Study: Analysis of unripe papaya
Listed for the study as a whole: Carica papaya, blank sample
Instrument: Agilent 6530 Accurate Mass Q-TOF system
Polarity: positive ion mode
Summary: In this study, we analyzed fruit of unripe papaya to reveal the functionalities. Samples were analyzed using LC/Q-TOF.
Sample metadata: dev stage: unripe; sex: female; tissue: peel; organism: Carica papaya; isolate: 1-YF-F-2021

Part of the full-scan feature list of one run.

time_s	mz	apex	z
96	66.019	2.2e3	-
96	130.005	1.8e3	-
96	100.936	1.7e3	-
96	172.978	1.5e3	-
96	252.162	1.3e3	-
96	128.025	2.6e3	-
96	68.984	2.6e3	-
96	98.967	2.2e3	-
96	114.985	1.9e3	-
96	413.210	1.8e3	-
96	223.987	1.7e3	-
96	89.466	1.4e3	-
96	255.939	1.4e3	-
96	198.945	1.2e3	-
97	116.978	2.7e3	-
97	78.023	2.4e3	-
97	169.051	1.7e3	-
97	152.036	1.6e3	-
97	201.042	1.4e3	-
97	413.215	1.3e3	-
97	151.950	1.3e3	-
97	62.983	1.3e3	-
97	200.000	2.4e3	-
97	184.025	1.5e3	-
97	77.993	1.3e3	-
97	162.051	2.5e3	-
97	149.953	2.1e3	-
97	88.933	2.5e3	-
97	154.967	2.1e3	-
97	179.067	1.4e3	-
98	143.960	1.9e3	-
98	184.983	1.4e3	-
98	172.972	1.6e3	-
98	85.945	1.3e3	-
98	99.927	2.5e3	-
98	124.962	2.1e3	-
99	89.940	1.2e3	-
99	186.963	1.9e3	-
100	186.959	2.0e3	-
100	131.931	1.8e3	-
100	130.006	1.8e3	-
101	142.962	2.8e3	-
101	112.959	2.3e3	-
101	113.964	2.9e3	-
101	114.102	2.1e3	-
101	137.964	1.3e3	-
102	172.975	2.0e3	-
102	77.502	2.0e3	-
102	186.961	2.0e3	-
102	156.972	1.5e3	-
102	126.966	1.2e3	-
103	326.127	2.0e3	-
103	106.004	1.6e3	-
103	293.180	3.0e3	-
103	116.070	1.5e3	-
103	112.957	2.1e3	-
103	110.071	1.6e3	-
104	188.175	1.3e3	-
104	145.144	2.9e3	-
104	215.100	1.8e3	-
105	342.132	1.5e3	-
105	176.121	2.6e3	-
106	227.116	1.9e3	-
106	444.794	1.9e3	-
106	354.815	1.3e3	-
107	528.757	2.4e3	-
107	268.854	1.8e3	-
107	626.688	1.8e3	-
107	510.780	1.3e3	-
107	190.910	2.4e3	-
107	374.807	2.3e3	-
107	626.695	2.3e3	-
107	528.752	2.1e3	-
107	610.718	2.1e3	-
107	351.211	2.0e3	-
107	710.653	1.3e3	-
107	276.872	1.9e3	-
107	694.681	1.5e3	-
107	426.821	1.4e3	-
108	528.836	1.4e3	-
108	628.771	2.6e3	-
108	444.879	1.6e3	-
108	294.932	1.6e3	-
108	360.922	2.0e3	-
108	342.123	1.4e3	-
108	276.958	1.3e3	-
109	546.903	2.2e3	-
109	462.939	2.0e3	-
109	298.991	1.4e3	-
109	363.008	2.5e3	-
109	162.075	2.3e3	-
109	222.989	1.9e3	-
110	541.032	2.2e3	-
110	302.065	2.1e3	-
110	356.990	2.0e3	-
110	392.998	1.5e3	-
110	383.081	1.3e3	-
110	232.985	1.8e3	-
110	342.138	2.5e3	-
110	289.074	2.3e3	-
